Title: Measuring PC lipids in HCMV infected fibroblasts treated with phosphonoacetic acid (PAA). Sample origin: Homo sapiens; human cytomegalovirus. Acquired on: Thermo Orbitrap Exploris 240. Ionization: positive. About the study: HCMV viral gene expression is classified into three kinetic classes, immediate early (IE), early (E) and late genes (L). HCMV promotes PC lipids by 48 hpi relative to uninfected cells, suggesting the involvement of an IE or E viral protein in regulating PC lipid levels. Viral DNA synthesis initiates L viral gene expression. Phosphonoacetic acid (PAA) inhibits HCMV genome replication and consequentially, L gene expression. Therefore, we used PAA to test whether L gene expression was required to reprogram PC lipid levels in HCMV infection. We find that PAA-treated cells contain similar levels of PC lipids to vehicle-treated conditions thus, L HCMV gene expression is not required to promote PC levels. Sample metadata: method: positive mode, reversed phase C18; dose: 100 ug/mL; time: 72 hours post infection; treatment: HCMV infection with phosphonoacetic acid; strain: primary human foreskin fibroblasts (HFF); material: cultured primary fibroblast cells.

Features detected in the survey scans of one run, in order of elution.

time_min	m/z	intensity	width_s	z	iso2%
14.07	207.1856	6.5e4	11	-	-
14.09	1518.4717	4.6e5	4	1	-
14.09	801.6883	3.4e5	7	-	-
14.09	1517.4694	2.7e5	4	-	-
14.09	921.6893	2.0e5	6	-	-
14.09	763.7325	1.9e5	5	-	-
14.09	1548.4405	1.9e5	4	-	-
14.09	277.1797	1.4e5	8	-	-
14.09	898.8370	1.3e5	6	-	-
14.09	558.4515	1.1e5	39	-	-
14.09	468.0048	9.5e4	8	-	-
14.10	1543.4844	7.1e5	4	1	75
14.10	807.7701	5.7e5	6	1	-
14.10	856.7899	5.4e5	5	1	-
14.10	964.9263	4.8e5	6	1	24
14.10	1549.4439	3.1e5	4	-	-
14.10	1175.9907	3.1e5	6	1	32
14.10	802.6918	2.9e5	5	-	-
14.10	1006.9733	2.3e5	6	1	-
14.10	653.6744	1.9e5	13	-	-
14.10	592.4568	1.5e5	12	-	-
14.10	596.6085	1.3e5	9	-	-
14.10	687.2011	1.2e5	12	-	-
14.10	1041.9609	1.1e5	6	-	-
14.10	564.4257	9.2e4	55	-	-
14.10	520.4357	7.3e4	35	-	-
14.10	496.4197	6.9e4	13	-	-
14.12	1035.0001	2.4e5	8	1	-
14.12	472.4360	1.9e5	43	-	-
14.12	1278.3530	1.6e5	5	2	-
14.12	419.3156	9.7e4	21	-	-
14.12	610.6245	9.3e4	13	-	-
14.12	862.8376	8.5e4	8	-	-
14.12	640.6625	7.6e4	12	-	-
14.12	311.2947	7.1e4	19	-	-
14.14	1277.8526	2.4e5	5	1	-
14.14	533.4390	9.5e4	14	-	-
14.14	431.2379	9.5e4	5	-	-
14.14	467.3823	8.5e4	66	-	-
14.15	1047.0051	3.0e5	7	1	-
